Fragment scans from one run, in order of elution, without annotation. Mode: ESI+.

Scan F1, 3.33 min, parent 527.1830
m_z = [129.1092, 177.1020, 184.0770, 185.0797, 202.0812, 207.0661, 215.1148, 259.1006, 303.1293, 341.1559];
h = [25, 25, 27, 23, 27, 90, 100, 22, 49, 42];

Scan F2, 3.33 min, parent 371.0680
m_z = [99.0048, 114.0914, 197.0399, 197.0491, 215.0524, 227.1791, 243.1878, 255.0865, 272.1103, 324.2031];
h = [28, 88, 32, 44, 27, 25, 26, 100, 29, 30];

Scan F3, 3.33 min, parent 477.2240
m_z = [139.1139, 157.0530, 184.0725, 207.0659, 214.1572, 232.0587, 259.1497, 325.1187, 378.1242, 432.1500];
h = [23, 43, 29, 100, 41, 23, 30, 23, 24, 28];

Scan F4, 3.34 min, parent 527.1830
m_z = [149.0240, 177.1015, 184.0693, 184.0789, 207.0691, 215.1141, 229.1145, 231.1000, 259.0914, 303.1288];
h = [25, 41, 18, 29, 100, 95, 20, 31, 21, 41];

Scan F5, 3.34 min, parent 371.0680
m_z = [77.0464, 112.1141, 114.0913, 212.1302, 215.0481, 252.1844, 255.0814, 270.1880, 290.1147, 353.2126];
h = [24, 22, 100, 26, 20, 20, 34, 19, 25, 29];

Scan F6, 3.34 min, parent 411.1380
m_z = [114.0639, 114.0710, 149.0243, 207.0641, 215.0574, 215.1163, 223.0883, 265.1095, 277.1306, 365.1598];
h = [56, 32, 44, 33, 32, 100, 50, 40, 32, 42];

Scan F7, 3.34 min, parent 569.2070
m_z = [96.0432, 120.0811, 124.0367, 124.0445, 146.0618, 243.1139, 247.1073, 265.1188, 269.0950, 370.1422];
h = [21, 100, 21, 28, 48, 56, 17, 67, 21, 15];

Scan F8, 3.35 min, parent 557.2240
m_z = [114.0669, 215.1142, 216.1160];
h = [16, 100, 13];

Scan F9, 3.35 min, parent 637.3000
m_z = [120.0652, 224.1640, 242.1816, 343.2232, 344.2264, 391.2060, 505.2736, 531.1420, 619.2849, 637.3074];
h = [9, 9, 7, 100, 21, 7, 47, 5, 6, 34];

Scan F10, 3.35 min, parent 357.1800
m_z = [103.0428, 113.0394, 116.0698, 135.0850, 208.1254, 213.0106, 222.1165, 224.1360, 242.1020, 256.1662];
h = [74, 28, 30, 29, 32, 29, 29, 36, 34, 100];

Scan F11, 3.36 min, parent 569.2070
m_z = [110.0592, 120.0815, 124.0422, 138.0562, 146.0621, 243.1159, 251.1005, 251.1108, 265.1203, 345.1367];
h = [33, 100, 30, 27, 56, 54, 38, 48, 43, 27];

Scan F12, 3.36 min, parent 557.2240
m_z = [114.0700, 215.1150, 216.1148, 450.1943];
h = [6, 100, 7, 4];

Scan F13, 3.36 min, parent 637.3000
m_z = [224.1672, 242.1752, 337.1411, 343.2229, 344.2213, 465.6732, 505.2757, 508.1913, 579.0857, 637.2981];
h = [7, 8, 8, 100, 15, 7, 29, 9, 10, 35];

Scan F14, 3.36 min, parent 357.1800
m_z = [102.0630, 103.0394, 110.0752, 142.0575, 196.0704, 220.1450, 224.1393, 226.1404, 256.1634, 276.1247];
h = [20, 27, 36, 31, 20, 26, 44, 30, 100, 23];

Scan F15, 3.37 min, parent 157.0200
m_z = [89.0389, 103.0561, 111.0462, 127.0556, 128.0613, 129.0655, 130.0648, 142.0669, 142.0802, 143.0784];
h = [10, 13, 100, 13, 33, 9, 19, 10, 8, 7];

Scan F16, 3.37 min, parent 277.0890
m_z = [84.0812, 120.0812, 150.0942, 160.0375, 160.0483, 186.0916, 187.1006, 195.0794, 196.0975, 213.1018];
h = [58, 5, 5, 13, 7, 100, 6, 6, 6, 19];

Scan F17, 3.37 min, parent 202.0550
m_z = [115.0600, 116.0495, 128.0631, 129.0710, 130.0627, 130.0710, 130.0815, 156.0810, 157.0834, 184.0761];
h = [7, 7, 73, 100, 9, 16, 8, 81, 23, 16];

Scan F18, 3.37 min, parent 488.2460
m_z = [86.0989, 120.0801, 132.0850, 148.0629, 200.1416, 228.1309, 261.1468, 264.1240, 338.1213, 416.2577];
h = [100, 85, 70, 52, 71, 65, 52, 54, 59, 57];

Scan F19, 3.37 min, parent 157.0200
m_z = [111.0439, 111.0529, 112.0528, 115.0554, 127.0557, 128.0609, 129.0668, 129.0781, 130.0658, 143.0742];
h = [100, 47, 18, 44, 21, 58, 61, 27, 26, 45];

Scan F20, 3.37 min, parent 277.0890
m_z = [84.0817, 160.0407, 186.0923, 187.0932, 196.0989, 213.1024, 260.1681];
h = [60, 8, 100, 5, 7, 14, 5];

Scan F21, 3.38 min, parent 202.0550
m_z = [117.0589, 127.0527, 128.0521, 128.0628, 129.0700, 130.0752, 156.0804, 157.0932, 160.0868, 184.0793];
h = [25, 11, 12, 42, 100, 20, 81, 15, 15, 23];

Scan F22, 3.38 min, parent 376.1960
m_z = [126.1284, 127.1367, 136.0874, 186.1449, 186.1552, 231.0807, 232.0637, 243.0863, 319.1364, 376.1985];
h = [100, 9, 10, 10, 14, 11, 9, 18, 79, 9];

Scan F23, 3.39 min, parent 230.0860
m_z = [84.0801, 108.0426, 136.0771, 160.0406, 168.0830, 169.0891, 184.1170, 186.1006, 212.1099, 213.1161];
h = [13, 17, 100, 20, 18, 13, 13, 14, 17, 24];

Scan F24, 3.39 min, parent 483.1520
m_z = [94.0405, 96.0588, 120.0630, 122.0336, 140.0465, 149.0229, 158.0564, 207.0645, 259.1040, 260.1151];
h = [11, 18, 6, 8, 57, 9, 100, 7, 93, 9];

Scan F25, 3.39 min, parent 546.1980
m_z = [102.0566, 127.0396, 145.0531, 148.0615, 256.0728, 256.0859, 274.0937, 292.1044, 292.1193, 352.1046];
h = [23, 16, 17, 52, 15, 44, 72, 100, 18, 21];

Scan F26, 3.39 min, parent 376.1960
m_z = [120.0798, 126.1269, 243.0905, 261.1287, 263.1292, 319.1366, 359.1731];
h = [4, 22, 9, 5, 5, 100, 6];

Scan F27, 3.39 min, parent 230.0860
m_z = [84.0815, 128.0634, 136.0772, 158.0630, 160.0379, 168.0815, 169.0924, 184.1138, 186.0938, 212.1093];
h = [22, 26, 100, 21, 28, 18, 19, 44, 28, 17];

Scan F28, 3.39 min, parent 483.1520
m_z = [94.0399, 96.0540, 122.0336, 140.0442, 140.0590, 158.0550, 158.0665, 207.0676, 259.1046, 260.1060];
h = [16, 10, 8, 54, 12, 89, 12, 22, 100, 17];

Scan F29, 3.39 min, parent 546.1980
m_z = [102.0557, 130.0473, 145.0505, 148.0605, 187.0682, 256.0810, 274.0938, 292.1025, 298.0901, 388.1256];
h = [13, 13, 24, 31, 13, 47, 56, 100, 16, 15];

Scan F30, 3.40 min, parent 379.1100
m_z = [110.0729, 114.0594, 149.0215, 196.1337, 196.1449, 198.0963, 249.0465, 266.1844, 277.0946, 321.1330];
h = [7, 9, 10, 12, 8, 11, 7, 100, 8, 11];

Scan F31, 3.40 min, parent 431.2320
m_z = [234.1620, 270.1805, 371.2283, 372.2287, 372.2433];
h = [11, 19, 100, 12, 6];

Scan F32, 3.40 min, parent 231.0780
m_z = [84.0820, 130.0305, 133.0275, 148.0419, 150.0943, 158.0584, 160.0378, 160.0465, 186.0551, 186.0942];
h = [94, 100, 31, 28, 35, 75, 53, 64, 87, 45];

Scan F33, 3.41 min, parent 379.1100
m_z = [149.0266, 196.1336, 211.0828, 233.0703, 266.1864, 286.1031, 297.1224, 298.1304, 362.1767, 362.2003];
h = [11, 19, 9, 11, 100, 9, 10, 14, 12, 10];

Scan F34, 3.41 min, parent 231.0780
m_z = [84.0800, 130.0293, 150.0954, 157.0768, 158.0613, 160.0387, 186.0552, 186.0622, 186.0849, 186.0946];
h = [77, 72, 57, 20, 59, 100, 40, 20, 38, 87];

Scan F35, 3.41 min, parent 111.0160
m_z = [53.0363, 65.0399, 71.0124, 71.0175, 81.0348, 83.0666, 85.0284, 93.0314, 94.0321, 109.0261];
h = [25, 33, 48, 28, 100, 27, 45, 22, 40, 92];

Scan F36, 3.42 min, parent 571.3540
m_z = [86.0956, 133.0852, 133.0928, 244.1507, 245.1870, 246.1911, 327.2003, 347.1572, 554.2329, 554.2677];
h = [13, 9, 11, 8, 100, 14, 15, 9, 19, 9];

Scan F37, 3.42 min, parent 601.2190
m_z = [114.0652, 114.0726, 213.1428, 259.1060, 263.0919, 318.1216, 338.1409, 359.1554, 377.1679, 378.1712];
h = [20, 8, 5, 5, 6, 5, 9, 8, 100, 10];

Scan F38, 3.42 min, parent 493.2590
m_z = [168.1136, 177.1003, 193.1221, 207.0606, 321.1862, 360.2095, 390.1989, 461.2616, 462.2664, 476.2473];
h = [6, 17, 8, 5, 5, 5, 6, 100, 10, 4];

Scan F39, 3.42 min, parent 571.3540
m_z = [114.0661, 245.1870, 246.1874, 303.1715, 328.1594, 347.1611, 399.1778, 554.2149, 554.2346, 554.2766];
h = [16, 100, 13, 14, 14, 43, 14, 22, 26, 15];

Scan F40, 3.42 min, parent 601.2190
m_z = [96.0562, 114.0654, 177.0970, 198.0842, 246.0977, 246.1074, 338.1344, 377.1681, 378.1708, 583.1825];
h = [5, 18, 5, 5, 5, 9, 7, 100, 11, 6];

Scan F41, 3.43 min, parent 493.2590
m_z = [120.0835, 121.0818, 177.0954, 232.1447, 299.2076, 360.2131, 361.2151, 410.2455, 461.2595, 476.2465];
h = [9, 9, 13, 12, 10, 21, 9, 9, 100, 25];

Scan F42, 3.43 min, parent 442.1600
m_z = [114.0677, 160.0783, 174.0754, 207.0591, 207.0695, 208.0688, 216.1182, 218.0667, 265.1063, 266.1139];
h = [22, 25, 44, 31, 28, 38, 25, 26, 34, 100];

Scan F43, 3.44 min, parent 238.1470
m_z = [95.0516, 104.1059, 104.1135, 134.1017, 135.0802, 137.0525, 138.0701, 156.0855, 222.1183, 223.1131];
h = [23, 100, 36, 31, 26, 28, 31, 26, 26, 25];

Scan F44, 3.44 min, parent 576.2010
m_z = [120.0820, 146.0611, 174.0776, 221.0923, 276.0909, 276.1354, 294.1348, 414.1677, 501.0629, 576.2059];
h = [100, 45, 40, 79, 23, 18, 22, 14, 15, 22];

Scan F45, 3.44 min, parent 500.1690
m_z = [160.0709, 201.1011, 207.0681, 208.0627, 250.1143, 272.1734, 379.1224, 403.1584, 423.6912, 500.1652];
h = [32, 37, 100, 49, 41, 37, 34, 61, 38, 44];

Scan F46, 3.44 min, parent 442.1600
m_z = [118.0668, 120.0838, 149.0226, 174.0748, 207.0667, 218.0664, 218.0923, 265.1081, 266.1110, 424.2133];
h = [29, 32, 18, 23, 38, 38, 23, 51, 100, 28];

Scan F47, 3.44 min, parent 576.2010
m_z = [120.0827, 121.0847, 146.0613, 174.0838, 221.0933, 276.0875, 276.1196, 282.2076, 320.1127, 403.2294];
h = [100, 20, 25, 17, 82, 17, 20, 19, 15, 19];

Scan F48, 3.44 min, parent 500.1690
m_z = [120.0896, 136.0680, 149.0226, 177.0993, 207.0683, 208.0730, 250.0202, 272.1230, 332.1170, 482.2103];
h = [27, 28, 32, 31, 100, 37, 29, 30, 27, 33];

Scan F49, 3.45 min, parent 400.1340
m_z = [82.0739, 102.0548, 112.0781, 128.0721, 148.0977, 149.0236, 158.0818, 176.0905, 207.0656, 208.0675];
h = [34, 100, 62, 47, 95, 77, 90, 44, 50, 36];

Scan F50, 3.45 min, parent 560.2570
m_z = [230.1163, 231.1236, 234.1024, 277.1165, 288.1090, 306.1298, 340.1206, 525.2284, 542.2096, 542.2685];
h = [51, 54, 62, 76, 100, 72, 52, 55, 60, 64];

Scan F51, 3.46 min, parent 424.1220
m_z = [100.1129, 102.0547, 130.0510, 136.0746, 145.0478, 148.0613, 207.0648, 256.0900, 307.1338, 389.1939];
h = [100, 65, 83, 65, 61, 80, 59, 56, 64, 63];

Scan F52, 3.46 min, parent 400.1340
m_z = [86.0972, 102.0533, 102.0597, 120.0800, 128.0714, 148.0972, 149.0216, 207.0696, 208.0629, 308.1505];
h = [66, 100, 71, 40, 47, 70, 36, 76, 41, 37];

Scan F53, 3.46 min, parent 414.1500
m_z = [145.0485, 145.0621, 149.0229, 207.0739, 276.2057, 282.1165, 297.1064, 314.1678, 396.1930, 397.2348];
h = [50, 53, 100, 39, 37, 39, 40, 52, 36, 54];

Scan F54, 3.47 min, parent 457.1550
m_z = [114.0882, 120.0829, 149.0214, 149.0319, 185.1688, 211.1552, 217.1381, 242.1642, 356.9283, 440.2256];
h = [39, 34, 100, 33, 53, 41, 50, 35, 32, 34];

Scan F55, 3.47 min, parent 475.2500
m_z = [86.0971, 132.0997, 142.1240, 187.1448, 197.1255, 197.1360, 203.1020, 231.1003, 243.1353, 475.2557];
h = [18, 17, 17, 28, 36, 47, 31, 63, 100, 18];

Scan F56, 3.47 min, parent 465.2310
m_z = [120.0767, 120.0828, 157.0496, 218.0977, 220.0667, 233.1681, 406.2405, 447.2292, 448.1912, 448.2214];
h = [42, 70, 50, 53, 49, 47, 49, 100, 64, 45];

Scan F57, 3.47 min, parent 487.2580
m_z = [86.0971, 86.1039, 143.1185, 171.1082, 171.1173, 201.1239, 215.1113, 239.1829, 317.1821, 487.2575];
h = [100, 23, 53, 23, 45, 30, 32, 22, 28, 31];

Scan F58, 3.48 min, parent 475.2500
m_z = [102.0573, 142.1258, 187.1437, 187.1531, 197.1262, 197.1373, 215.1379, 231.0998, 233.1451, 243.1344];
h = [12, 18, 39, 12, 42, 33, 24, 30, 12, 100];

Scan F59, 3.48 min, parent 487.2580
m_z = [86.0971, 143.1206, 143.1310, 147.0742, 171.1120, 171.1219, 204.0984, 228.1355, 279.0875, 370.2434];
h = [100, 78, 29, 32, 66, 29, 57, 68, 27, 27];

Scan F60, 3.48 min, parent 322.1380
m_z = [103.0519, 104.1068, 114.0557, 120.0858, 131.0530, 138.1324, 167.0860, 211.0772, 223.1093, 229.0869];
h = [22, 26, 54, 20, 24, 20, 100, 48, 56, 31];

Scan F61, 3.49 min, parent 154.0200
m_z = [67.0380, 82.0665, 108.0453, 108.0822, 109.0508, 110.0586, 110.0639, 127.0530, 127.0609, 128.0545];
h = [7, 8, 100, 12, 8, 32, 18, 24, 24, 15];

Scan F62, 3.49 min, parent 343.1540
m_z = [109.0640, 109.0717, 109.1080, 137.0961, 157.0489, 244.0743, 261.0841, 262.1297, 298.1293, 326.1919];
h = [70, 68, 63, 83, 61, 59, 60, 100, 73, 73];

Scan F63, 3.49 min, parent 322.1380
m_z = [114.0553, 149.0233, 159.0412, 167.0836, 167.0948, 211.0772, 217.0850, 223.1067, 229.0840, 240.1303];
h = [100, 27, 23, 69, 50, 59, 23, 40, 38, 46];

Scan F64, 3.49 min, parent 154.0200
m_z = [72.9424, 80.0487, 92.0515, 108.0449, 108.0506, 109.0514, 110.0548, 110.0632, 127.0568, 128.0658];
h = [11, 13, 10, 100, 33, 15, 17, 32, 67, 23];

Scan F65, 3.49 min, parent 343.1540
m_z = [109.0653, 119.0870, 120.0827, 136.0690, 137.1027, 169.0857, 201.0970, 227.1430, 262.1076, 298.1483];
h = [42, 66, 45, 42, 50, 69, 57, 55, 100, 45];

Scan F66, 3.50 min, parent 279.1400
m_z = [86.0967, 103.0524, 120.0817, 121.0871, 135.0900, 137.0640, 138.0628, 190.1605, 201.0470, 202.0500];
h = [8, 6, 88, 6, 4, 8, 6, 4, 100, 10];

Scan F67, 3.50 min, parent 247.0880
m_z = [85.0301, 113.0231, 120.0820, 130.0323, 165.0706, 166.0877];
h = [31, 100, 7, 4, 13, 44];

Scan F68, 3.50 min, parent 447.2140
m_z = [86.0980, 173.1267, 179.0296, 201.1228, 215.0545, 273.0911, 273.1035, 314.1741, 343.0912, 447.2087];
h = [59, 100, 57, 66, 59, 62, 46, 42, 43, 90];

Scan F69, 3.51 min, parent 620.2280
m_z = [120.0807, 146.0530, 146.0627, 174.0777, 218.0901, 265.1177, 276.1261, 294.1345, 320.1094, 439.1719];
h = [100, 17, 74, 32, 21, 77, 29, 39, 21, 20];

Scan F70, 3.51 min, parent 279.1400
m_z = [86.0987, 103.0553, 120.0806, 138.0643, 147.0698, 179.1318, 201.0476, 202.0480];
h = [7, 5, 47, 9, 4, 6, 100, 8];

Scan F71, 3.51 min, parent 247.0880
m_z = [85.0281, 113.0238, 130.0284, 148.0761, 165.0683, 166.0862];
h = [22, 100, 6, 6, 9, 50];

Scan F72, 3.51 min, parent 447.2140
m_z = [86.0987, 116.0710, 160.0779, 179.0307, 201.1242, 215.0536, 273.0960, 331.1462, 343.1057, 389.1012];
h = [57, 45, 45, 81, 59, 99, 100, 45, 76, 57];

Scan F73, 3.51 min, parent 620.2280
m_z = [120.0811, 146.0600, 174.0745, 247.1054, 265.1208, 276.1197, 294.1328, 320.1054, 320.1208, 439.1717];
h = [100, 37, 17, 17, 47, 18, 28, 12, 16, 22];

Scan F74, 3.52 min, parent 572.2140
m_z = [114.0543, 244.1574, 282.0988, 300.1068, 318.1142, 319.1634, 440.1922, 554.2286, 555.2272, 572.2194];
h = [60, 31, 24, 100, 52, 23, 59, 45, 26, 33];

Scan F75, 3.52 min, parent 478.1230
m_z = [110.0722, 120.0806, 149.0158, 149.0247, 207.0665, 272.0885, 299.2096, 432.1477];
h = [8, 6, 4, 24, 100, 5, 7, 10];

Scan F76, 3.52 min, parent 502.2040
m_z = [86.0608, 97.0299, 104.0704, 145.0505, 212.0901, 230.1005, 230.1119, 248.1151, 344.1292, 380.1546];
h = [27, 25, 26, 39, 32, 79, 30, 100, 27, 33];

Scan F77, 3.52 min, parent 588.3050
m_z = [129.1085, 173.1292, 201.1327, 229.1313, 255.0987, 255.1170, 388.2215, 396.2280, 432.2039, 588.3110];
h = [52, 61, 100, 50, 59, 56, 49, 89, 66, 72];

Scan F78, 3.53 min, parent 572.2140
m_z = [114.0530, 120.0806, 244.1547, 300.1099, 318.1204, 319.1322, 396.1241, 440.1923, 554.2261, 572.2134];
h = [23, 18, 46, 100, 77, 19, 19, 40, 34, 21];

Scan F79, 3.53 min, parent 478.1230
m_z = [120.0808, 149.0226, 149.0310, 150.0313, 156.0733, 207.0667, 208.0708, 299.2059, 299.2197, 432.1412];
h = [6, 29, 6, 6, 5, 100, 7, 6, 7, 12];

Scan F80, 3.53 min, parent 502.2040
m_z = [104.0742, 145.0510, 187.0587, 200.0910, 212.0915, 230.1042, 248.1152, 254.1021, 344.1318, 380.1512];
h = [24, 50, 13, 13, 27, 100, 65, 30, 39, 18];

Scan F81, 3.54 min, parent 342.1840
m_z = [112.1118, 116.0743, 117.0738, 123.0789, 136.1166, 158.0995, 168.0725, 188.0785, 214.0904, 215.0918];
h = [100, 30, 16, 15, 11, 35, 15, 17, 19, 17];

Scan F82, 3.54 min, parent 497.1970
m_z = [114.0663, 149.0264, 160.0814, 207.0642, 215.1142, 273.1203];
h = [34, 5, 5, 13, 100, 9];

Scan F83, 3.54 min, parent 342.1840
m_z = [109.0651, 112.1119, 116.0722, 158.0966, 158.1047, 168.0802, 169.0852, 169.0947, 214.0873, 342.1873];
h = [11, 100, 35, 14, 11, 11, 20, 12, 15, 18];

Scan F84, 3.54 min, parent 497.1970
m_z = [96.0577, 114.0628, 114.0693, 172.0700, 207.0667, 207.0770, 215.1139, 216.1217, 229.1270, 497.1972];
h = [14, 19, 12, 8, 13, 5, 100, 7, 5, 11];

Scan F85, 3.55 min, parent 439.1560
m_z = [96.0559, 114.0664, 215.1141, 216.1162, 265.1092];
h = [14, 69, 100, 7, 4];

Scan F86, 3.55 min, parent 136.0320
m_z = [92.0247, 92.0535, 94.0410, 94.0468, 119.0356, 120.0407];
h = [17, 8, 11, 4, 100, 5];

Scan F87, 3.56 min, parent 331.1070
m_z = [87.0441, 156.1027, 157.0835, 214.1468, 215.0463, 215.0588, 227.0893, 232.1037, 250.1116, 273.0946];
h = [16, 23, 23, 22, 25, 24, 100, 18, 80, 60];

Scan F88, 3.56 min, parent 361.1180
m_z = [70.0655, 216.0863, 222.1477, 225.0904, 240.1608, 242.1358, 261.1323, 262.1587, 280.1182, 343.1383];
h = [25, 25, 48, 24, 68, 33, 70, 29, 100, 34];

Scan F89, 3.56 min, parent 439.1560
m_z = [96.0552, 114.0664, 215.1143, 216.1203, 265.1081];
h = [14, 72, 100, 6, 11];

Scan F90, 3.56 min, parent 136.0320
m_z = [66.0475, 67.0300, 92.0242, 92.0316, 93.0564, 94.0359, 94.0429, 109.0531, 119.0353, 119.0416];
h = [8, 6, 23, 7, 6, 8, 23, 6, 100, 36];

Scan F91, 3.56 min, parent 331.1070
m_z = [88.0454, 99.0083, 157.0503, 157.0880, 186.0863, 215.0560, 227.0925, 249.0999, 250.1097, 273.0940];
h = [18, 21, 20, 21, 19, 74, 100, 24, 78, 57];

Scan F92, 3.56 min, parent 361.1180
m_z = [116.0750, 120.0850, 222.1475, 231.0918, 234.1210, 240.1528, 245.0735, 261.1277, 279.0978, 280.1195];
h = [52, 70, 52, 41, 32, 33, 34, 38, 45, 100];

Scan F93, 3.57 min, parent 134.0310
m_z = [63.0244, 77.0387, 78.0334, 79.0536, 89.0391, 106.0652, 107.0499, 116.0489, 116.0574, 117.0584];
h = [5, 41, 5, 10, 22, 23, 100, 47, 11, 32];

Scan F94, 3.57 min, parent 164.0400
m_z = [80.0567, 91.0550, 117.0577, 118.0650, 119.0690, 120.0769, 120.0844, 121.0861, 121.0958, 122.0946];
h = [5, 11, 18, 100, 8, 8, 18, 12, 11, 7];

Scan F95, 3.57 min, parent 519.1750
m_z = [87.0437, 116.0722, 118.0655, 120.0851, 146.0692, 164.0716, 207.0653, 244.0603, 320.1122, 338.1265];
h = [30, 30, 64, 39, 35, 58, 50, 53, 74, 100];

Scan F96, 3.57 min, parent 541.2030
m_z = [256.1172, 259.0992, 323.1780, 332.1823, 332.1951, 362.2031, 380.2078, 459.8994, 497.1596, 524.2090];
h = [11, 14, 10, 11, 14, 43, 100, 12, 12, 12];

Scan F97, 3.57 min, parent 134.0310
m_z = [77.0391, 79.0526, 79.0575, 89.0384, 91.0531, 105.0554, 106.0658, 107.0492, 116.0522, 117.0600];
h = [62, 11, 9, 18, 11, 6, 18, 100, 70, 19];

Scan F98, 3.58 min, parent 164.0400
m_z = [91.0547, 92.0506, 117.0590, 118.0666, 119.0729, 120.0814, 121.0906, 139.0578, 146.0573, 146.0650];
h = [15, 9, 12, 100, 9, 32, 13, 6, 6, 9];

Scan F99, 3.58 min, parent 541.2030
m_z = [96.0580, 158.0556, 226.1491, 258.1157, 259.1025, 334.2067, 362.1962, 362.2136, 380.2073, 524.2271];
h = [8, 8, 12, 7, 19, 8, 25, 7, 100, 7];

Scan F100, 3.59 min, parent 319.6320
m_z = [91.0526, 110.0960, 118.0664, 123.0434, 135.0695, 138.0915, 146.0617, 202.0888, 220.0979, 238.1071];
h = [11, 17, 31, 11, 20, 62, 25, 9, 14, 100];

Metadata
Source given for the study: cover crops
Preparation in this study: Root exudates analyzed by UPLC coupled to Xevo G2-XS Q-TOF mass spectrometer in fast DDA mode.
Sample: material: root exudate
Data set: CoverCrop RootExudates LCMS/MS DDA
MassIVE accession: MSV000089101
